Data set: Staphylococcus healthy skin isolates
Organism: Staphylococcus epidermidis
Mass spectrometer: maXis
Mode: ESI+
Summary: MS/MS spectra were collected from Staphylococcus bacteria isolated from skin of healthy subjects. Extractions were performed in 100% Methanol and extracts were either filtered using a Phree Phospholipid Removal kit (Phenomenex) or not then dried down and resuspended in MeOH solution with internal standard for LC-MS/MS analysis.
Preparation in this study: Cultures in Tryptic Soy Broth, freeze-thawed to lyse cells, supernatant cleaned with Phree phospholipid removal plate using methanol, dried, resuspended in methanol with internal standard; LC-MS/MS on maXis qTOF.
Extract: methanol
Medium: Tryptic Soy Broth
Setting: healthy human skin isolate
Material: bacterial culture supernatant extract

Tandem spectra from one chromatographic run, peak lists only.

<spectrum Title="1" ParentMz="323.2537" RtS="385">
<m_z>163.021 163.146 208.128 209.062 209.101 244.133 263.130 263.167 265.149 304.284 305.218 321.171 321.233 323.253</m_z>
<int>10 6 10 11 6 6 10 8 8 5 4 8 23 100</int>
</spectrum>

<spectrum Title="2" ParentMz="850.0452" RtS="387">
<m_z>164.919 219.116 245.934 268.000 304.831 307.972 314.158 337.950 342.939 375.208 377.253 412.960 432.906 459.515 484.662 539.248 543.947 573.576 583.973 585.984 651.986 654.205 675.971 677.020 680.478 695.981 697.007 697.838 756.379 763.998 807.996 808.828 808.872 808.999 810.026 850.052</m_z>
<int>11 8 9 7 11 4 5 15 13 6 5 9 8 5 8 9 11 6 5 5 4 15 27 10 6 16 9 7 13 7 100 16 5 33 6 36</int>
</spectrum>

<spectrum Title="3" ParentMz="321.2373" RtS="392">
<m_z>93.070 136.934 164.932 197.131 275.062 305.237 321.234</m_z>
<int>15 15 13 11 9 8 100</int>
</spectrum>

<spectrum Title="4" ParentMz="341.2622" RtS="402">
<m_z>174.149 207.138 232.067 232.109 282.046 282.263 299.287 307.106 341.263</m_z>
<int>11 7 5 5 6 3 7 11 100</int>
</spectrum>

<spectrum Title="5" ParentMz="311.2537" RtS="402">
<m_z>183.084 250.225 269.122 278.261 295.216 297.134 309.208</m_z>
<int>100 21 59 30 36 64 56</int>
</spectrum>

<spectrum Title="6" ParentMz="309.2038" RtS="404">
<m_z>205.209 224.880 249.159 249.182 253.118 278.253 309.204</m_z>
<int>4 9 22 21 22 59 100</int>
</spectrum>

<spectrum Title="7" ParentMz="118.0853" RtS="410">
<m_z>117.088 118.087</m_z>
<int>13 100</int>
</spectrum>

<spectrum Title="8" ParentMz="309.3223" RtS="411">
<m_z>80.950 137.010 185.930 245.105 250.919 280.784 309.323</m_z>
<int>8 10 4 11 6 5 100</int>
</spectrum>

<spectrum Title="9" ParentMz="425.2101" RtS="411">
<m_z>244.136 249.184 279.020 299.265 421.275 423.304</m_z>
<int>57 38 63 100 35 95</int>
</spectrum>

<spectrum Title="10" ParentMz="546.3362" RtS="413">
<m_z>211.142 225.869 253.217 263.047 264.034 264.059 319.054 319.108 320.107 321.111 355.208 374.975 375.174 376.179 377.175 394.186 426.169 431.170 431.230 432.244 462.992 487.195 487.299 488.302 507.331 509.269 544.328</m_z>
<int>6 4 4 29 7 6 14 27 13 5 5 6 57 17 4 7 6 8 48 10 4 5 100 22 6 10 6</int>
</spectrum>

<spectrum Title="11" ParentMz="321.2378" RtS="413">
<m_z>203.052 281.096 281.161 319.230 321.237</m_z>
<int>3 10 5 10 100</int>
</spectrum>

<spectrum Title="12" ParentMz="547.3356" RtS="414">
<m_z>160.950 263.046 264.049 311.064 319.109 320.114 375.084 375.170 376.137 376.177 431.238 432.241 434.242 487.181 487.208 487.297 488.294 488.367 489.261 489.320 491.332 509.233 509.270 510.187 511.298</m_z>
<int>6 37 6 4 21 12 6 53 11 28 31 20 8 8 6 100 37 6 3 6 5 4 18 4 4</int>
</spectrum>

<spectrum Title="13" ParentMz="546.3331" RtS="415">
<m_z>167.056 249.114 249.899 263.028 263.054 278.006 287.819 319.108 320.128 334.758 375.174 376.132 376.183 378.849 381.061 426.943 429.198 431.229 431.276 432.254 462.669 485.271 486.178 487.140 487.220 487.291 488.234 488.294 489.307 490.291 543.220 544.331 546.333</m_z>
<int>11 12 9 15 25 7 7 32 6 3 56 6 17 4 7 6 14 27 6 17 4 6 8 9 11 100 11 26 17 8 6 6 8</int>
</spectrum>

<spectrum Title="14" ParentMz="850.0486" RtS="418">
<m_z>233.077 269.943 275.912 280.200 297.960 326.976 348.939 356.773 359.132 359.914 359.943 412.929 431.941 472.946 509.222 513.776 514.896 563.850 583.975 607.970 636.959 675.995 676.954 676.995 736.995 755.260 807.983 808.963 809.017 810.022 811.005 847.078 848.364</m_z>
<int>16 15 33 22 15 21 17 19 17 17 30 14 11 12 5 5 5 17 14 8 18 15 17 7 19 17 100 15 53 20 13 16 25</int>
</spectrum>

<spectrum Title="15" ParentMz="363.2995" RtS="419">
<m_z>125.014 157.102 167.171 184.887 237.189 298.128 307.255 317.280 321.236 322.973 340.168 342.208 345.268 345.294 346.289 361.272 363.304</m_z>
<int>12 14 11 5 12 11 7 13 7 12 11 13 20 19 24 11 100</int>
</spectrum>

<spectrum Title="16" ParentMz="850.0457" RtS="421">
<m_z>228.913 248.912 260.154 274.093 299.925 319.926 331.160 344.915 349.251 359.952 368.355 370.971 373.270 387.251 393.963 402.816 411.931 425.968 451.171 470.942 475.076 509.273 523.961 543.945 546.735 563.959 592.025 635.973 656.210 675.977 694.986 808.003 808.890 808.948 809.024 841.681</m_z>
<int>13 10 11 13 25 12 11 12 13 11 10 14 12 14 17 10 17 13 9 11 10 12 18 16 11 23 14 10 13 35 12 100 11 17 18 10</int>
</spectrum>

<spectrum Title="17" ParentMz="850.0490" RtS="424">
<m_z>236.955 247.917 340.807 344.942 391.955 403.308 425.275 425.899 427.230 428.224 431.932 441.818 451.274 451.300 523.188 524.262 544.972 591.944 669.084 675.945 676.005 676.976 677.961 678.918 693.986 747.463 748.527 750.101 806.535 807.446 808.013 808.996 810.001 834.460 847.520 850.047</m_z>
<int>17 10 12 8 13 11 15 12 9 11 12 8 10 17 9 14 9 14 10 11 26 14 13 13 14 9 8 16 9 11 100 18 9 14 7 68</int>
</spectrum>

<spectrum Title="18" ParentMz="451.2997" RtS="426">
<m_z>82.940 93.090 120.080 130.934 198.127 211.974 297.246 354.198 394.228 449.342 451.300</m_z>
<int>15 7 11 12 9 9 8 10 9 15 100</int>
</spectrum>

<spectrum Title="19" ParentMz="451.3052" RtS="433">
<m_z>196.060 221.211 223.007 335.219 369.316 377.194 395.072 413.234 429.183 449.218 449.265 451.309</m_z>
<int>14 15 16 23 18 8 22 22 33 24 12 100</int>
</spectrum>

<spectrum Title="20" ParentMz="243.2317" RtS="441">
<m_z>97.096 120.082 163.153 181.097 243.232</m_z>
<int>17 15 25 10 100</int>
</spectrum>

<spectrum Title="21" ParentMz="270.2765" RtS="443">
<m_z>82.943 133.101 212.196 224.050 230.124 235.218 253.197 255.175 270.273</m_z>
<int>26 34 23 23 20 16 24 5 100</int>
</spectrum>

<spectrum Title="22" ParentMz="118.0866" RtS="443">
<m_z>117.434 117.891 118.064 118.085 118.346 118.361</m_z>
<int>9 6 10 100 4 5</int>
</spectrum>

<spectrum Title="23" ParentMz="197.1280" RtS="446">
<m_z>85.108 141.134 154.051 165.066 169.133 197.125</m_z>
<int>6 17 16 5 11 100</int>
</spectrum>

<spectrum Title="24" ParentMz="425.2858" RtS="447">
<m_z>184.861 196.865 244.092 252.925 266.041 297.930 298.261 301.323 301.352 308.785 387.769 389.345 407.307 422.656 425.285</m_z>
<int>3 6 7 7 8 3 3 4 3 3 2 4 4 4 100</int>
</spectrum>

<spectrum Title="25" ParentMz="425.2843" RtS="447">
<m_z>137.126 165.057 165.122 215.135 289.988 368.731 406.306 423.178 425.290</m_z>
<int>5 11 8 9 7 9 7 10 100</int>
</spectrum>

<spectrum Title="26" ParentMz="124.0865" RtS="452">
<m_z>106.079 124.085</m_z>
<int>12 100</int>
</spectrum>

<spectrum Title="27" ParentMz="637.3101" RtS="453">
<m_z>142.916 147.113 207.059 292.246 292.856 293.150 336.169 337.035 338.026 351.130 363.078 381.274 393.070 395.269 413.057 425.255 430.912 447.266 469.101 469.141 487.697 488.242 525.019 525.171 526.067 561.383 581.098 581.243 582.216 582.265 583.251 588.962 634.982 635.358 635.444 637.303</m_z>
<int>6 8 6 4 5 5 4 9 5 4 5 5 11 4 8 4 4 6 6 5 4 6 5 10 8 6 5 35 7 6 6 6 8 5 5 100</int>
</spectrum>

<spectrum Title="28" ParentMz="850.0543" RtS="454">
<m_z>236.957 239.048 245.935 276.978 346.785 383.943 446.211 451.880 500.987 523.955 543.974 563.968 631.028 655.974 661.276 675.977 678.842 717.871 806.904 807.993 808.942 809.979 813.098 815.986 847.505 848.487</m_z>
<int>16 9 9 10 17 12 8 12 13 9 8 11 9 11 5 14 8 8 5 100 15 5 5 4 8 7</int>
</spectrum>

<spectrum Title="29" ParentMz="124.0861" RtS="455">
<m_z>123.093 123.964 124.039 124.087</m_z>
<int>12 6 16 100</int>
</spectrum>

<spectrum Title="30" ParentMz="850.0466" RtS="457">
<m_z>228.012 278.819 283.105 311.020 319.947 320.173 341.842 342.932 357.913 429.950 432.997 442.006 450.912 457.295 482.006 505.350 543.959 551.201 583.928 583.988 617.835 621.036 655.973 675.959 693.996 695.996 741.071 767.990 803.304 806.885 807.871 808.004 808.970 809.009 809.942 850.053</m_z>
<int>15 15 16 7 14 13 18 18 11 7 17 15 16 11 13 8 12 10 16 15 7 18 9 9 8 10 14 11 9 10 14 100 13 32 11 46</int>
</spectrum>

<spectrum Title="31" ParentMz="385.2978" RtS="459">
<m_z>85.098 183.062 221.233 239.203 239.233 239.995 241.246 307.104 309.274 338.333 347.911 348.269 383.177 383.274 385.296</m_z>
<int>26 27 13 14 100 4 23 21 16 22 17 13 9 21 53</int>
</spectrum>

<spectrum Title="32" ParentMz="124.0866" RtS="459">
<m_z>124.072 124.089 124.512</m_z>
<int>35 100 2</int>
</spectrum>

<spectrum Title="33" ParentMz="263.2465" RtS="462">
<m_z>123.094 177.096 189.960 219.108 248.218 263.246</m_z>
<int>9 8 10 5 6 100</int>
</spectrum>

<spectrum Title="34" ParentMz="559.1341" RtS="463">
<m_z>219.061 254.955 283.052 285.016 287.018 297.099 300.062 357.048 371.118 372.096 373.096 374.056 374.090 375.094 385.307 386.306 389.771 426.269 559.134</m_z>
<int>12 6 8 10 18 6 7 11 8 5 6 14 4 7 7 4 9 8 100</int>
</spectrum>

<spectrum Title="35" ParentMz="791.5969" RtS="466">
<m_z>175.082 239.140 342.244 381.265 381.286 407.287 407.354 408.275 411.303 426.203 431.378 432.492 432.929 433.249 433.293 434.298 435.261 437.211 437.302 447.714 498.375 568.597 617.560 687.726 732.343 788.562</m_z>
<int>21 8 10 18 29 18 22 10 18 9 10 9 9 15 100 39 12 9 8 9 13 5 15 9 9 11</int>
</spectrum>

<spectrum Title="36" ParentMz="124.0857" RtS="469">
<m_z>123.965 124.065 124.088</m_z>
<int>8 14 100</int>
</spectrum>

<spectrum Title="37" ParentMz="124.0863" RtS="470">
<m_z>123.098 124.001 124.038 124.060 124.088</m_z>
<int>11 5 9 5 100</int>
</spectrum>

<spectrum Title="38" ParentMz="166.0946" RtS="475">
<m_z>93.954 95.082 107.968 125.092 166.095</m_z>
<int>5 5 16 15 100</int>
</spectrum>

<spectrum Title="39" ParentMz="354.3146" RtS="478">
<m_z>109.103 127.144 165.078 205.157 230.119 239.052 257.234 313.284 331.218 331.301 332.301 334.277</m_z>
<int>24 22 30 22 14 25 17 31 11 100 12 11</int>
</spectrum>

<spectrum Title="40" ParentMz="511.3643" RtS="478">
<m_z>111.048 123.114 148.060 255.233 256.256 259.185 284.262 340.085 430.962 482.436 509.226 509.347</m_z>
<int>93 86 71 86 74 79 84 86 100 98 36 69</int>
</spectrum>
